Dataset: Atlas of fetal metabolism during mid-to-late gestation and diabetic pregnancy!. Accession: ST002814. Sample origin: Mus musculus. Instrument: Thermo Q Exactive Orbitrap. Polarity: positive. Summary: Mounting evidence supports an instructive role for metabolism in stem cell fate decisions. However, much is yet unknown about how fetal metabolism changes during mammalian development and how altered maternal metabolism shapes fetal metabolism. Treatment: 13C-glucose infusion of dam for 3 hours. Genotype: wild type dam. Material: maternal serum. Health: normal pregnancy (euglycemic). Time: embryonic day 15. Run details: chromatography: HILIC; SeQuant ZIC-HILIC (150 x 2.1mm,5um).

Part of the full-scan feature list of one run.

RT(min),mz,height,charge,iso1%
8.82,323.0558,1.4e5,-,-
8.82,623.1332,1.3e5,-,-
8.82,125.9852,1.2e5,-,-
8.82,226.0254,1.1e5,-,-
8.82,629.1254,1.0e5,-,-
8.82,410.0174,9.4e4,-,-
8.82,391.1016,8.6e4,-,-
8.82,353.0479,7.8e4,-,-
8.82,159.1125,6.5e4,-,-
8.82,310.0704,6.4e4,-,-
8.88,331.0705,3.1e5,-,-
8.88,339.0343,2.9e5,-,-
8.88,331.5457,2.8e5,-,-
8.88,287.0541,2.4e5,-,-
8.88,975.1390,2.2e5,1,57
8.88,393.0446,1.8e5,-,-
8.88,328.0813,1.8e5,-,-
8.88,799.5575,1.6e5,-,-
8.88,97.9916,1.4e5,-,-
8.88,73.5644,1.2e5,-,-
8.88,71.6777,1.1e5,-,-
8.88,132.0615,1.1e5,-,-
8.88,315.1254,1.0e5,-,-
8.88,276.1552,1.0e5,-,-
8.88,332.1114,1.0e5,-,-
8.88,372.1467,9.2e4,-,-
8.88,472.0173,8.2e4,-,-
8.88,246.5394,7.8e4,-,-
8.88,77.8010,7.0e4,-,-
8.93,545.0503,2.0e5,-,-
8.93,331.0114,2.0e5,-,-
8.93,875.0878,1.5e5,-,-
8.93,73.5245,5.4e4,-,-
8.98,702.0803,1.7e5,-,-
8.98,331.0825,1.6e5,-,-
8.98,218.9839,1.3e5,-,-
8.98,88.0389,1.3e5,-,-
8.98,356.0132,6.1e4,-,-
9.03,330.8880,3.9e5,-,-
9.03,857.0335,3.1e5,-,-
9.03,433.0135,2.9e5,-,-
9.03,511.0199,2.0e5,-,-
9.03,330.9995,2.0e5,-,-
9.03,511.1070,1.8e5,-,-
9.03,451.0026,1.1e5,-,-
9.03,263.0865,1.0e5,-,-
9.08,294.0502,1.1e5,-,-
9.08,624.9737,9.6e4,-,-
9.13,465.0649,2.5e5,-,-
9.13,293.0251,2.5e5,-,-
9.13,198.0758,5.6e4,-,-
9.18,504.1849,7.6e4,-,-
9.18,124.0869,7.3e4,-,-
9.23,212.1281,1.0e5,-,-
9.23,212.1758,7.6e4,-,-
9.23,337.1235,7.6e4,-,-
9.23,213.0940,6.6e4,-,-
9.23,230.1397,6.1e4,-,-
9.23,136.0213,5.7e4,-,-
9.23,131.1178,5.6e4,-,-
9.28,212.0114,8.7e4,-,-
9.28,214.0986,8.0e4,-,-
9.28,212.0842,7.5e4,-,-
9.28,353.1327,6.6e4,-,-
9.28,548.9807,5.7e4,-,-
9.28,666.9296,5.6e4,-,-
9.33,346.0086,2.1e5,-,-
9.33,212.0598,1.1e5,-,-
9.33,212.0139,8.1e4,-,-
9.33,414.8832,5.9e4,-,-
9.33,205.1544,4.2e4,-,-
9.33,430.8608,3.4e4,-,-
9.39,147.0762,3.2e5,1,19
9.39,343.1909,1.2e5,-,-
9.39,295.1492,1.0e5,-,-
9.39,315.1849,8.1e4,-,-
9.39,235.0922,5.9e4,-,-
9.39,278.9094,4.8e4,-,-
9.39,256.9274,4.7e4,-,-
9.39,130.0498,4.2e4,-,-
9.39,90.0554,3.9e4,-,-
9.39,192.1593,3.8e4,-,-
9.39,358.8752,3.5e4,-,-
9.39,340.1811,3.0e4,-,-
9.39,256.2628,3.0e4,-,-
9.39,338.9007,2.9e4,-,-
9.39,349.0066,2.5e4,-,-
9.39,436.8646,2.4e4,-,-
9.39,357.9328,2.4e4,-,-
9.39,237.1956,2.2e4,-,-
9.39,201.1594,2.2e4,-,-
9.39,373.9105,1.8e4,-,-
9.44,205.1180,9.7e4,-,-
9.44,291.1292,8.2e4,-,-
9.44,300.9827,3.0e4,-,-
9.44,177.0867,2.5e4,-,-
9.49,104.1186,8.4e4,-,-
9.49,104.0949,5.7e4,-,-
9.49,76.0399,5.5e4,-,-
9.49,104.1102,3.3e4,-,-
9.49,157.0799,2.9e4,-,-
9.49,188.1278,2.7e4,-,-
9.49,104.0933,2.1e4,-,-
9.49,432.2368,1.6e4,-,-
9.49,170.1172,1.5e4,-,-
9.49,110.0715,1.5e4,-,-
9.55,449.0759,1.3e5,1,20
9.55,315.1573,6.2e4,-,-
9.55,318.1762,4.1e4,-,-
9.55,105.1043,2.3e4,-,-
9.55,248.1695,1.7e4,-,-
9.55,191.1103,1.5e4,-,-
9.60,434.9903,1.0e5,-,-
9.60,212.0626,7.8e4,-,-
9.60,308.0903,7.6e4,-,-
9.60,104.0962,6.8e4,-,-
9.60,104.1350,6.4e4,-,-
9.60,456.9720,4.1e4,-,-
9.60,257.1526,4.0e4,-,-
9.60,452.0172,4.0e4,-,-
9.60,386.2309,2.8e4,-,-
9.60,447.9897,2.8e4,-,-
9.60,315.0596,2.5e4,-,-
9.60,242.6413,2.4e4,-,-
9.60,224.1852,2.2e4,-,-
9.60,723.9086,2.1e4,-,-
9.60,155.1063,2.0e4,-,-
9.60,508.0011,1.8e4,-,-
9.60,122.0713,1.7e4,-,-
9.60,150.1123,1.4e4,-,-
9.60,101.0713,1.3e4,-,-
9.66,265.1112,3.0e5,1,11
9.66,370.0727,2.0e5,1,17
9.66,354.0402,9.8e4,-,-
9.66,429.9788,8.8e4,-,-
9.66,527.9556,7.2e4,-,-
9.66,104.0787,5.3e4,-,-
9.66,331.0527,5.2e4,-,-
9.66,625.9320,4.0e4,-,-
9.66,378.0400,3.1e4,-,-
9.66,337.0136,2.7e4,-,-
9.66,315.0981,2.6e4,-,-
9.66,106.0865,2.2e4,-,-
9.66,142.0861,1.9e4,-,-
9.66,284.1963,1.7e4,-,-
9.66,392.0547,1.7e4,-,-
9.66,492.9872,1.7e4,-,-
9.66,228.2317,1.5e4,-,-
9.66,176.0918,1.5e4,-,-
9.66,431.9820,1.5e4,-,-
9.66,117.0700,1.3e4,-,-
9.72,346.0085,1.7e5,-,-
9.72,122.0812,9.2e4,-,-
9.72,221.1490,6.4e4,-,-
9.72,180.0863,4.5e4,-,-
9.72,176.1028,4.2e4,-,-
9.72,278.0630,4.0e4,-,-
9.72,261.0366,2.3e4,-,-
9.72,212.0757,2.3e4,-,-
9.72,549.9376,2.2e4,-,-
9.72,315.0138,2.1e4,-,-
9.72,195.0876,2.1e4,-,-
9.72,172.0965,1.9e4,-,-
9.72,148.0602,1.7e4,-,-
9.72,134.0447,1.6e4,-,-
9.72,189.1483,1.5e4,-,-
9.72,647.9130,1.5e4,-,-
9.72,128.0706,1.1e4,-,-
9.77,273.1473,1.7e5,-,-
9.77,201.9836,9.5e4,-,-
9.77,219.0099,4.2e4,-,-
9.77,191.1024,3.7e4,-,-
9.77,300.1910,3.6e4,-,-
9.77,125.0710,2.7e4,-,-
9.77,283.0184,1.5e4,-,-
9.77,452.3206,1.3e4,-,-
9.83,250.0375,1.3e5,-,-
9.83,144.9819,6.9e4,-,-
9.83,305.0972,3.3e4,-,-
9.83,277.1024,2.9e4,-,-
9.83,254.9929,2.5e4,-,-
9.83,316.9604,1.7e4,-,-
9.83,276.9748,1.2e4,-,-
9.83,146.0268,1.0e4,-,-
9.89,156.0766,3.9e5,-,-
9.89,276.1548,3.8e5,1,17
9.89,304.1608,1.9e5,1,19
9.89,298.1367,3.4e4,-,-
9.89,187.0000,2.9e4,-,-
9.89,174.1122,1.6e4,-,-
9.89,290.2681,1.3e4,-,-
9.89,118.0686,1.1e4,-,-
9.89,128.1070,1.0e4,-,-
9.89,208.9818,1.0e4,-,-
9.95,147.1126,1.5e5,-,-
9.95,240.9245,6.3e4,-,-
9.95,212.1789,3.9e4,-,-
9.95,212.1073,3.7e4,-,-
9.95,105.0742,2.6e4,-,-
9.95,263.0867,2.1e4,-,-
9.95,380.8568,1.6e4,-,-
9.95,297.9158,1.6e4,-,-
9.95,203.1586,1.5e4,-,-
9.95,116.1071,1.5e4,-,-
9.95,245.9835,9.5e3,-,-
10.00,192.0500,8.4e4,-,-
10.00,204.1472,5.0e4,-,-
10.00,262.1386,2.6e4,-,-
10.00,136.0425,1.7e4,-,-
10.00,291.0816,1.5e4,-,-
10.00,379.9148,1.2e4,-,-
10.00,207.1238,1.1e4,-,-
10.00,221.0168,1.0e4,-,-
10.06,142.9479,1.8e5,-,-
10.06,217.9498,2.9e4,-,-
10.06,203.1399,2.9e4,-,-
10.06,158.9218,2.8e4,-,-
10.06,300.8909,2.5e4,-,-
10.06,203.2258,1.9e4,-,-
10.06,257.1487,1.8e4,-,-
10.06,244.0327,1.2e4,-,-
10.06,254.9383,1.0e4,-,-
10.06,297.9610,9.9e3,-,-
10.12,234.0766,2.1e5,1,8
10.12,203.0064,8.5e4,1,11
10.12,337.1232,5.1e4,-,-
10.12,164.9298,4.2e4,-,-
10.12,220.9249,3.3e4,-,-
10.12,262.9063,3.3e4,-,-
10.12,207.1588,3.0e4,-,-
10.12,250.0504,3.0e4,-,-
10.12,201.9725,2.5e4,-,-
10.12,332.0542,2.4e4,-,-
10.12,261.1204,2.2e4,-,-
10.12,100.1389,1.9e4,-,-
10.12,128.9535,1.8e4,-,-
10.12,242.9989,1.6e4,-,-
10.12,100.1012,1.6e4,-,-
10.12,122.0063,1.5e4,-,-
10.12,260.0101,1.5e4,-,-
10.12,223.9541,1.4e4,-,-
10.12,310.1682,1.4e4,-,-
10.12,158.0962,9.3e3,-,-
10.12,276.9200,9.1e3,-,-
10.12,134.1174,8.6e3,-,-
10.18,238.0374,6.0e4,-,-
10.18,193.0945,3.0e4,-,-
10.18,199.0210,2.5e4,-,-
10.18,83.0860,2.2e4,-,-
10.18,203.0524,2.2e4,-,-
10.18,136.0616,9.8e3,-,-
10.24,613.1576,1.2e5,1,33
10.24,194.0657,7.4e4,-,-
10.24,177.0391,4.8e4,-,-
10.24,311.1990,2.5e4,-,-
10.24,192.1672,1.4e4,-,-
10.29,142.9384,1.4e5,-,-
10.29,198.9432,6.4e4,-,-
10.29,291.0485,1.9e4,-,-
10.35,351.1024,5.9e4,-,-
10.35,370.0970,4.8e4,1,23
10.35,193.9878,4.5e4,-,-
10.35,244.0231,3.0e4,-,-
10.35,160.0602,2.9e4,-,-
10.35,240.9053,2.7e4,-,-
10.35,158.9122,2.7e4,-,-
10.35,202.9969,2.0e4,-,-
10.35,183.9648,2.0e4,-,-
10.35,293.1143,1.7e4,-,-
10.35,212.1354,1.4e4,-,-
10.35,374.9405,1.2e4,-,-
10.35,354.0253,1.2e4,-,-
10.35,103.0869,1.0e4,-,-
10.35,262.1431,7.2e3,-,-
10.35,138.0541,6.7e3,-,-
10.41,176.9612,9.4e4,-,-
10.41,257.9318,8.0e4,-,-
10.41,235.9500,3.8e4,-,-
10.41,247.0918,2.6e4,-,-
10.41,372.9252,2.4e4,-,-
10.41,276.9638,1.6e4,-,-
10.41,487.9191,1.5e4,-,-
10.41,391.9572,1.3e4,-,-
10.41,235.0920,1.3e4,-,-
10.41,212.0514,1.1e4,-,-
10.41,212.0754,1.1e4,-,-
10.41,580.9397,1.0e4,-,-
10.41,139.9787,9.8e3,-,-
10.41,281.2660,9.6e3,-,-
10.41,191.0327,9.0e3,-,-
10.41,217.9877,8.4e3,-,-
10.41,196.0802,7.2e3,-,-
10.41,202.9574,7.0e3,-,-
10.46,133.0277,2.8e5,-,-
10.46,252.9765,2.4e5,-,-
10.46,137.9830,2.0e5,-,-
10.46,363.0145,7.7e4,-,-
10.46,367.9699,6.2e4,-,-
10.46,593.0019,6.2e4,-,-
10.46,230.9947,6.0e4,-,-
10.46,478.0085,4.8e4,-,-
10.46,250.0169,4.2e4,-,-
10.46,597.9574,4.0e4,-,-
10.46,482.9636,3.9e4,-,-
10.46,153.9568,3.0e4,-,-
10.46,260.0006,2.9e4,-,-
10.46,937.9812,2.8e4,-,-
10.46,465.9243,2.7e4,-,-
10.46,712.9505,2.5e4,-,-
10.46,254.9723,2.2e4,-,-
10.46,481.9022,1.8e4,-,-
10.46,306.0261,1.7e4,-,-
10.46,292.9413,1.6e4,-,-
10.46,580.9177,1.6e4,-,-
10.46,120.9567,1.6e4,-,-
10.46,268.9502,1.5e4,-,-
10.46,179.0094,1.4e4,-,-
10.46,602.9126,1.3e4,-,-
10.46,448.9077,1.2e4,-,-
10.46,116.0109,1.0e4,-,-
10.46,470.8794,9.8e3,-,-
10.46,317.9902,8.1e3,-,-
10.46,333.9673,7.6e3,-,-
10.46,212.1114,7.5e3,-,-
10.46,226.1069,6.5e3,-,-
10.46,354.2838,5.9e3,-,-
10.46,447.3453,5.3e3,-,-
10.52,192.0499,5.4e4,-,-
10.52,228.1226,2.2e4,-,-
10.52,388.0453,1.9e4,-,-
10.52,469.0338,1.4e4,-,-
10.58,371.0189,5.2e4,-,-
10.58,205.1293,4.7e4,-,-
10.58,212.1255,2.5e4,-,-
10.58,244.1173,9.9e3,-,-
10.58,198.1121,6.7e3,-,-
10.58,144.1381,5.8e3,-,-
10.58,421.3207,5.6e3,-,-
10.58,189.1226,5.3e3,-,-
10.64,353.9965,4.8e4,-,-
10.64,334.9643,3.1e4,-,-
10.64,157.0129,2.0e4,-,-
10.64,210.0702,1.2e4,-,-
10.64,238.0917,1.1e4,-,-
10.69,193.0340,3.1e5,-,-
10.69,213.0705,2.2e5,1,26
10.69,147.0286,2.0e5,-,-
10.69,268.0656,1.2e5,1,29
10.69,175.0235,8.1e4,-,-
10.69,194.0374,7.9e4,-,-
10.69,139.0024,6.1e4,-,-
10.69,195.0409,4.9e4,-,-
10.69,129.0181,4.4e4,-,-
10.69,148.0319,4.3e4,-,-
10.69,296.0968,2.7e4,-,-
10.69,149.0353,2.4e4,-,-
10.69,196.0441,2.1e4,-,-
10.69,314.0530,2.1e4,-,-
10.69,176.0268,1.9e4,-,-
10.69,231.9681,1.8e4,-,-
10.69,215.1012,1.8e4,-,-
10.69,673.2273,1.6e4,-,-
10.69,140.0057,1.4e4,-,-
10.69,182.0233,9.7e3,-,-
10.69,277.0496,9.3e3,-,-
10.69,233.9631,6.2e3,-,-
10.69,220.1771,6.0e3,-,-
10.69,136.0755,5.8e3,-,-
10.69,141.1271,5.7e3,-,-
10.69,216.1226,5.7e3,-,-
10.69,140.0210,5.5e3,-,-
10.75,230.9896,2.8e5,1,24
10.75,256.0295,2.6e5,-,-
10.75,298.0589,2.3e5,-,-
10.75,218.0258,1.8e5,1,24
10.75,407.0419,1.7e5,-,-
10.75,274.0399,1.2e5,1,31
10.75,407.0292,1.1e5,-,-
10.75,299.0621,1.1e5,-,-
10.75,408.0453,9.1e4,-,-
10.75,257.0328,8.2e4,-,-
10.75,408.0320,7.8e4,-,-
10.75,299.0533,7.2e4,1,34
10.75,409.0485,6.5e4,-,-
10.75,175.1438,4.9e4,-,-
10.75,599.0558,4.6e4,-,-
10.75,409.0355,4.6e4,-,-
10.75,300.0654,4.5e4,1,33
10.75,600.0589,4.3e4,-,-
10.75,601.0622,4.2e4,-,-
10.75,258.0359,3.9e4,-,-
10.75,313.0332,3.9e4,-,-
10.75,410.0519,3.7e4,-,-
10.75,258.0271,3.5e4,1,25
10.75,272.0070,2.7e4,-,-
10.75,410.0388,2.4e4,-,-
10.75,423.0065,2.1e4,-,-
10.75,259.0397,1.7e4,-,-
10.75,233.9996,1.6e4,-,-
10.75,424.0559,1.6e4,-,-
